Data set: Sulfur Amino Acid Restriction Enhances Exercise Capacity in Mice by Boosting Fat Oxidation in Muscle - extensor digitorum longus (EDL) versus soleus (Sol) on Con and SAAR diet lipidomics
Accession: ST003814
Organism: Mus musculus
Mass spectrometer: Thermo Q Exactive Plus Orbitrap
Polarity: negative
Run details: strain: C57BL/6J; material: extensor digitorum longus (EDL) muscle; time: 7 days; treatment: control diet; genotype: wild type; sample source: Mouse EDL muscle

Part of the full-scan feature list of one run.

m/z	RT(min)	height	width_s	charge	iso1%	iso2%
505.388	10.31	1.6e5	10	1	39	-
486.380	10.31	1.5e5	8	-	-	-
234.976	10.31	1.2e5	53	-	-	-
386.328	10.34	7.0e5	10	1	25	-
323.221	10.34	5.5e5	8	1	19	-
904.555	10.34	3.4e5	24	-	-	-
956.587	10.34	1.6e5	35	1	65	36
713.583	10.34	1.1e5	11	1	56	-
335.179	10.34	1.1e5	14	-	-	-
293.249	10.34	1.1e5	37	-	-	-
201.802	10.36	1.0e5	45	-	-	-
757.611	10.38	4.3e5	11	1	40	-
760.588	10.38	4.0e5	8	1	45	-
894.550	10.38	1.8e5	17	-	-	-
655.444	10.38	1.1e5	10	-	-	-
847.553	10.38	1.1e5	24	-	-	-
493.426	10.41	5.9e5	16	1	35	-
497.291	10.41	3.1e5	10	1	34	-
822.551	10.41	2.9e5	21	1	43	13
733.567	10.41	2.3e5	13	1	58	-
439.416	10.41	1.6e5	11	1	39	-
556.422	10.41	1.4e5	17	-	-	-
467.374	10.41	1.3e5	11	-	-	-
551.337	10.41	1.0e5	14	-	-	-
409.236	10.43	5.6e5	10	1	32	-
337.194	10.43	1.1e5	11	-	-	-
488.075	10.43	1.1e5	8	-	-	-
283.243	10.46	3.5e5	10	1	20	-
461.348	10.46	3.3e5	10	1	29	-
975.548	10.46	2.8e5	10	1	72	-
555.325	10.46	2.1e5	8	1	36	-
963.584	10.46	1.4e5	11	1	59	-
773.641	10.46	1.1e5	28	1	61	-
837.511	10.46	1.0e5	46	-	-	-
349.158	10.48	5.1e5	10	1	26	-
361.236	10.48	4.4e5	10	1	22	-
872.566	10.48	1.3e5	28	1	46	-
205.160	10.48	1.3e5	10	-	-	-
341.306	10.48	1.2e5	37	-	-	-
433.332	10.48	1.2e5	13	-	-	-
979.844	10.48	1.0e5	7	1	58	-
854.519	10.50	6.9e5	32	1	55	28
484.065	10.50	1.4e5	11	-	-	-
367.285	10.50	1.2e5	28	-	-	-
295.264	10.53	4.1e5	13	1	20	-
732.294	10.53	3.2e5	8	1	34	-
746.169	10.53	2.3e5	10	1	74	51
482.068	10.53	2.2e5	11	-	-	-
836.509	10.53	1.9e5	50	-	-	-
719.150	10.53	1.8e5	10	1	72	73
339.233	10.53	1.2e5	16	-	-	-
242.176	10.55	9.1e5	10	1	16	-
223.029	10.55	3.3e5	11	-	-	-
661.470	10.55	2.8e5	8	1	51	-
313.079	10.55	1.4e5	8	-	-	-
709.469	10.55	1.2e5	6	-	-	-
355.322	10.55	1.1e5	35	-	-	-
239.060	10.55	1.1e5	10	-	-	-
437.400	10.57	9.9e5	10	1	30	-
315.233	10.57	7.7e5	24	1	22	-
467.411	10.57	3.4e5	11	1	30	-
770.663	10.57	2.1e5	13	1	51	-
767.688	10.57	2.0e5	11	1	53	-
219.845	10.57	1.4e5	44	-	-	-
473.377	10.57	1.0e5	8	-	-	-
427.234	10.60	7.6e5	8	1	23	-
763.466	10.60	6.0e5	8	1	62	29
861.502	10.60	3.9e5	10	1	57	20
471.260	10.60	1.0e5	11	-	-	-
791.451	10.62	7.7e5	11	1	47	39
755.475	10.62	7.2e5	10	1	50	16
220.147	10.62	5.1e5	11	-	-	-
581.479	10.62	3.0e5	18	1	42	-
669.459	10.62	2.3e5	11	1	46	-
415.322	10.62	1.5e5	13	-	-	-
920.566	10.62	1.2e5	23	1	55	-
508.356	10.62	1.0e5	8	-	-	-
341.270	10.64	7.0e5	13	1	24	-
818.468	10.64	5.6e5	8	1	39	13
551.468	10.64	2.3e5	27	1	49	-
670.409	10.64	1.5e5	10	-	-	-
665.500	10.64	1.5e5	8	1	40	-
637.470	10.64	1.3e5	13	1	46	-
383.354	10.64	1.3e5	17	-	-	-
869.467	10.64	1.1e5	8	-	-	-
750.305	10.67	6.8e5	27	1	33	7
523.473	10.67	2.9e5	15	1	41	-
949.605	10.67	2.0e5	11	1	66	-
766.614	10.67	2.0e5	21	-	-	-
887.619	10.67	1.9e5	10	1	70	-
507.442	10.67	1.5e5	29	-	-	-
553.484	10.69	2.3e5	14	-	-	-
709.010	10.69	1.9e5	66	1	37	-
830.519	10.69	1.2e5	29	-	-	-
478.253	10.69	1.1e5	49	-	-	-
425.364	10.69	1.0e5	32	-	-	-
699.190	10.71	5.6e5	14	1	43	76
549.242	10.71	1.8e5	13	-	-	-
483.314	10.71	1.6e5	10	1	29	-
604.462	10.71	1.5e5	11	-	-	-
365.268	10.71	1.4e5	13	-	-	-
737.285	10.71	1.3e5	20	-	-	-
586.469	10.71	1.0e5	13	-	-	-
519.312	10.74	4.4e5	11	1	39	-
999.560	10.74	1.6e5	10	-	-	-
994.522	10.74	1.4e5	10	1	67	-
371.220	10.74	1.2e5	13	-	-	-
687.414	10.74	1.2e5	8	-	-	-
511.400	10.74	1.1e5	13	-	-	-
381.245	10.74	1.1e5	6	-	-	-
399.221	10.76	5.3e5	13	1	22	-
467.239	10.76	5.3e5	15	1	32	-
607.474	10.76	4.2e5	8	1	50	30
361.192	10.76	4.0e5	13	1	23	34
388.211	10.76	3.2e5	13	1	20	-
441.267	10.76	3.1e5	8	1	28	-
753.280	10.76	3.1e5	15	1	30	-
711.459	10.76	2.9e5	10	1	54	-
304.065	10.76	1.8e5	11	3	81	-
532.213	10.76	1.8e5	10	1	28	-
416.317	10.76	1.7e5	10	-	-	-
443.194	10.76	1.6e5	13	-	-	-
543.333	10.76	1.3e5	6	-	-	-
587.505	10.76	1.3e5	8	-	-	-
468.089	10.76	1.2e5	7	-	-	-
956.680	10.76	1.1e5	6	-	-	-
955.677	10.76	1.0e5	7	-	-	-
633.490	10.76	9.9e4	6	-	-	-
661.542	10.78	8.3e5	7	1	45	-
475.234	10.78	1.2e5	8	-	-	-
415.216	10.81	2.1e5	6	-	-	-
307.264	10.81	1.6e5	20	-	-	-
304.407	10.81	1.6e5	7	-	-	-
818.500	10.81	1.5e5	10	1	62	-
439.379	10.81	1.3e5	18	-	-	-
466.071	10.83	4.0e5	7	-	-	-
464.074	10.83	3.9e5	13	-	-	-
325.275	10.83	3.9e5	8	-	-	-
521.457	10.83	2.4e5	29	-	-	-
555.323	10.83	2.0e5	6	-	-	-
626.271	10.83	2.0e5	7	-	-	-
832.568	10.83	1.8e5	10	-	-	-
393.278	10.83	1.7e5	7	-	-	-
778.503	10.83	1.7e5	7	-	-	-
309.280	10.83	1.4e5	8	-	-	-
579.500	10.83	1.2e5	6	-	-	-
611.526	10.83	1.1e5	11	-	-	-
637.542	10.83	1.0e5	56	-	-	-
733.298	10.83	1.0e5	45	-	-	-
663.458	10.85	6.4e5	8	1	47	-
221.155	10.85	4.5e5	20	-	-	-
983.876	10.85	3.8e5	14	1	71	-
472.298	10.85	3.2e5	7	-	-	-
223.885	10.85	2.9e5	7	-	-	-
946.524	10.85	2.8e5	7	-	-	-
859.676	10.85	2.7e5	6	-	-	-
492.346	10.85	2.2e5	6	-	-	-
751.576	10.85	2.1e5	29	-	-	-
735.313	10.85	1.8e5	11	-	-	-
683.595	10.85	1.7e5	4	-	-	-
283.192	10.85	1.1e5	15	-	-	-
219.891	10.88	9.3e5	10	-	-	-
741.663	10.88	5.2e5	15	-	-	-
254.844	10.88	4.4e5	10	-	-	-
440.155	10.88	3.6e5	8	-	-	-
435.115	10.88	3.3e5	8	-	-	-
481.426	10.88	3.2e5	14	-	-	-
710.265	10.88	2.9e5	7	-	-	-
930.527	10.88	2.8e5	14	-	-	-
361.237	10.88	2.7e5	6	-	-	-
221.852	10.88	2.6e5	7	-	-	-
961.566	10.88	2.5e5	15	1	55	-
309.101	10.88	2.5e5	8	-	-	-
516.312	10.88	1.5e5	14	-	-	-
254.584	10.88	1.3e5	10	-	-	-
227.093	10.88	1.3e5	32	-	-	-
671.416	10.88	1.2e5	25	-	-	-
215.129	10.88	1.1e5	11	-	-	-
721.468	10.88	1.0e5	10	-	-	-
399.312	10.88	1.0e5	8	-	-	-
433.113	10.90	6.4e5	8	-	-	-
355.158	10.90	6.1e5	10	-	-	-
427.114	10.90	5.6e5	8	-	-	-
811.676	10.90	5.3e5	10	1	43	-
431.112	10.90	4.4e5	10	-	-	-
388.286	10.90	4.3e5	10	-	-	-
309.174	10.90	4.2e5	10	-	-	-
501.242	10.90	3.9e5	13	1	17	-
430.113	10.90	3.8e5	11	-	-	-
991.579	10.90	3.8e5	8	-	-	-
381.337	10.90	3.6e5	32	-	-	-
893.681	10.90	3.5e5	13	1	61	-
484.213	10.90	3.4e5	10	-	-	-
699.601	10.90	3.2e5	17	-	-	-
351.221	10.90	2.8e5	13	-	-	-
442.152	10.90	2.6e5	6	-	-	-
733.566	10.90	2.5e5	11	-	-	-
263.949	10.90	2.2e5	13	-	-	-
411.348	10.90	1.6e5	14	-	-	-
313.238	10.90	1.5e5	15	-	-	-
565.484	10.90	1.4e5	31	-	-	-
631.422	10.90	1.3e5	13	-	-	-
739.586	10.92	8.0e5	13	-	-	-
221.889	10.92	7.5e5	10	-	-	-
697.461	10.92	7.1e5	10	1	37	-
685.396	10.92	5.5e5	15	1	42	-
255.624	10.92	4.3e5	10	-	-	-
732.294	10.92	4.2e5	31	-	-	-
414.079	10.92	3.3e5	8	-	-	-
485.311	10.92	3.2e5	10	-	-	-
726.261	10.92	3.1e5	24	-	-	-
432.114	10.92	3.1e5	10	-	-	-
966.763	10.92	2.8e5	10	-	-	-
219.855	10.92	2.7e5	7	-	-	-
436.206	10.92	2.3e5	192	-	-	-
429.112	10.92	2.2e5	7	-	-	-
245.103	10.92	2.2e5	11	-	-	-
928.512	10.92	2.0e5	13	-	-	-
395.194	10.92	1.9e5	11	-	-	-
997.764	10.92	1.4e5	18	-	-	-
315.254	10.92	1.2e5	13	-	-	-
993.592	10.92	1.0e5	6	-	-	-
440.118	10.92	1.0e5	8	-	-	-
667.552	10.92	1.0e5	21	-	-	-
762.633	10.95	5.4e5	8	-	-	-
313.192	10.95	4.0e5	14	-	-	-
353.210	10.95	4.0e5	10	-	-	-
981.549	10.95	3.7e5	8	1	48	53
965.760	10.95	2.7e5	10	-	-	-
960.552	10.95	2.2e5	20	-	-	-
215.093	10.95	2.2e5	32	-	-	-
719.617	10.95	1.5e5	13	-	-	-
850.579	10.97	8.8e5	20	1	46	14
451.416	10.97	6.5e5	10	1	30	-
734.310	10.97	5.0e5	41	-	-	-
779.465	10.97	1.7e5	13	-	-	-
393.267	10.97	1.4e5	17	-	-	-
574.451	10.97	1.3e5	6	-	-	-
223.134	10.97	1.1e5	24	-	-	-
340.212	10.99	1.8e5	14	-	-	-
700.606	10.99	1.7e5	7	-	-	-
778.595	10.99	1.7e5	62	-	-	-
399.252	10.99	1.7e5	24	-	-	-
435.314	10.99	1.7e5	15	-	-	-
573.489	10.99	1.5e5	14	-	-	-
836.509	10.99	1.3e5	18	-	-	-
806.608	10.99	1.2e5	59	-	-	-
341.249	10.99	1.1e5	8	-	-	-
229.145	10.99	1.0e5	18	-	-	-
250.146	11.02	1.4e5	14	-	-	-
746.498	11.02	1.4e5	15	-	-	-
280.236	11.02	1.4e5	11	-	-	-
814.601	11.02	1.3e5	8	-	-	-
930.571	11.02	1.2e5	10	-	-	-
339.291	11.02	1.1e5	18	-	-	-
725.643	11.02	1.0e5	61	-	-	-
553.484	11.04	2.4e5	14	1	48	-
539.468	11.04	2.2e5	14	1	33	-
201.802	11.04	1.3e5	59	-	-	-
379.283	11.04	1.1e5	14	-	-	-
842.633	11.04	1.0e5	59	-	-	-
569.480	11.04	1.0e5	15	-	-	-
377.086	11.04	9.8e4	62	-	-	-
551.338	11.06	3.4e5	13	1	37	-
878.556	11.06	2.3e5	21	1	49	-
832.569	11.06	2.1e5	13	1	42	-
459.327	11.06	1.7e5	11	-	-	-
897.479	11.06	1.5e5	10	1	49	-
554.313	11.06	1.3e5	11	-	-	-
758.614	11.06	1.1e5	21	-	-	-
435.384	11.09	3.3e5	11	1	38	-
978.568	11.09	1.7e5	15	1	56	-
567.499	11.09	1.5e5	18	-	-	-
872.522	11.09	1.4e5	13	1	44	-
478.253	11.09	1.3e5	61	-	-	-
676.986	11.09	1.0e5	59	-	-	-
626.272	11.11	5.6e5	10	1	31	-
449.255	11.11	5.0e5	10	1	30	-
457.369	11.11	3.8e5	11	1	33	-
485.231	11.11	2.6e5	10	1	31	-
537.489	11.11	2.3e5	11	1	48	-
856.572	11.11	2.2e5	11	-	-	-
467.447	11.11	2.1e5	14	1	45	-
541.501	11.11	2.0e5	8	-	-	-
791.451	11.11	2.0e5	10	1	43	41
827.428	11.11	1.9e5	8	1	39	64
579.500	11.11	1.4e5	18	1	39	-
623.526	11.11	1.4e5	21	-	-	-
854.448	11.11	1.3e5	8	1	48	-
549.489	11.11	1.3e5	13	-	-	-
898.577	11.13	7.9e5	27	1	43	-
830.556	11.13	2.4e5	13	1	74	-
493.345	11.13	2.2e5	10	-	-	-
395.353	11.13	2.0e5	13	1	34	-
281.395	11.13	2.0e5	14	-	-	-
609.510	11.13	1.6e5	20	1	38	-
956.587	11.13	1.4e5	11	1	38	-
471.333	11.13	1.1e5	14	-	-	-
249.150	11.13	1.1e5	58	-	-	-
327.291	11.13	1.0e5	10	-	-	-
345.282	11.16	8.3e5	10	1	19	-
344.286	11.16	1.9e5	10	-	-	-
347.258	11.16	1.6e5	8	-	-	-
445.256	11.16	1.5e5	10	-	-	-
399.215	11.16	1.1e5	7	-	-	-
466.369	11.18	7.4e5	10	1	38	-
567.518	11.18	2.6e5	8	1	47	-
385.186	11.18	2.3e5	11	-	-	-
838.525	11.18	2.1e5	31	1	48	-
563.505	11.18	1.5e5	14	1	50	-
511.274	11.18	1.4e5	8	-	-	-
981.860	11.18	1.3e5	10	1	67	-
554.386	11.18	1.3e5	10	1	56	-
617.382	11.18	1.3e5	8	1	45	-
502.346	11.18	1.2e5	7	-	-	-
529.365	11.18	1.1e5	7	-	-	-
321.280	11.18	1.1e5	25	-	-	-
874.580	11.20	3.6e5	28	1	50	-
638.441	11.20	2.8e5	10	1	45	-
922.581	11.20	1.5e5	14	1	48	-
778.503	11.23	2.2e5	14	-	-	-
355.265	11.23	2.2e5	10	1	29	-
615.443	11.23	1.4e5	10	-	-	-
463.416	11.25	2.8e5	23	1	31	-
455.353	11.25	1.5e5	14	1	36	-
818.535	11.25	1.5e5	18	1	47	-
463.318	11.25	1.1e5	8	-	-	-
310.275	11.27	1.7e5	8	-	-	-
536.387	11.27	1.5e5	10	-	-	-
223.028	11.30	7.1e5	10	-	-	-
418.296	11.30	2.6e5	10	1	27	-
605.406	11.30	1.8e5	10	1	37	-
796.509	11.30	1.8e5	30	-	-	-
495.442	11.32	9.4e5	11	1	32	-
239.060	11.32	2.7e5	10	-	-	-
468.089	11.32	2.4e5	11	1	27	66
820.187	11.32	2.3e5	10	1	69	61
793.168	11.32	1.3e5	10	1	69	82
776.487	11.32	1.3e5	18	1	67	-
224.028	11.32	1.1e5	10	-	-	-
501.408	11.35	2.8e5	11	1	36	32
528.427	11.35	2.4e5	11	1	33	-
770.503	11.35	1.3e5	11	1	36	-
547.434	11.35	1.1e5	10	-	-	-
463.012	11.37	1.2e5	59	-	-	-
865.503	11.39	6.6e5	11	1	57	-
820.514	11.39	4.4e5	17	-	-	-
817.503	11.39	4.4e5	11	1	57	18
598.469	11.39	1.3e5	17	-	-	-
535.473	11.42	4.9e5	16	1	34	-
626.272	11.42	4.7e5	11	1	31	9
323.296	11.42	4.2e5	13	1	26	-
389.270	11.42	2.8e5	10	1	31	-
769.503	11.42	1.8e5	13	-	-	-
841.504	11.42	1.2e5	11	1	54	-
427.322	11.42	1.0e5	11	-	-	-
355.286	11.44	4.8e5	24	1	23	-
655.422	11.44	4.2e5	18	1	42	-
481.463	11.44	1.6e5	11	1	38	-
793.504	11.44	9.9e4	10	-	-	-
969.861	11.46	3.5e5	8	1	72	21
961.569	11.46	1.0e5	10	1	64	57
333.280	11.46	1.0e5	40	-	-	-
311.296	11.49	7.9e5	24	1	19	-
433.255	11.49	2.8e5	8	1	16	-
539.505	11.49	2.5e5	8	1	38	-
821.517	11.49	2.2e5	15	-	-	-
975.546	11.49	1.4e5	10	1	71	-
561.488	11.49	1.1e5	8	-	-	-
327.207	11.49	1.1e5	8	-	-	-
466.073	11.51	2.7e5	11	-	-	-
257.819	11.51	2.6e5	61	-	-	-
468.070	11.51	1.6e5	10	-	-	-
607.422	11.51	1.6e5	11	1	37	-
307.265	11.53	9.9e5	11	1	24	-
269.103	11.53	2.3e5	8	-	-	-
319.264	11.53	1.6e5	44	-	-	-
538.403	11.53	1.5e5	10	1	28	-
219.845	11.53	1.3e5	57	-	-	-
403.264	11.56	1.8e5	11	1	30	-
931.594	11.56	1.5e5	11	1	67	-
834.585	11.56	1.2e5	11	1	52	-
369.301	11.58	5.8e5	13	1	26	-
509.458	11.58	2.7e5	10	1	34	-
806.560	11.58	1.6e5	7	-	-	-
343.264	11.58	1.2e5	16	-	-	-
778.503	11.60	7.6e5	16	1	48	-
255.822	11.60	2.6e5	62	-	-	-
867.519	11.60	1.3e5	13	1	51	-
479.447	11.63	7.4e5	10	1	33	-
593.515	11.63	1.8e5	23	1	41	-
339.302	11.63	1.1e5	10	-	-	-
745.503	11.63	1.0e5	13	1	45	-
409.369	11.65	1.6e5	14	1	30	-
411.385	11.65	1.3e5	10	-	-	-
471.333	11.65	1.3e5	7	-	-	-
623.526	11.67	2.3e5	21	-	-	-
806.533	11.70	6.3e5	10	1	53	12
734.311	11.70	3.6e5	10	1	32	-
565.521	11.70	1.9e5	13	1	41	-
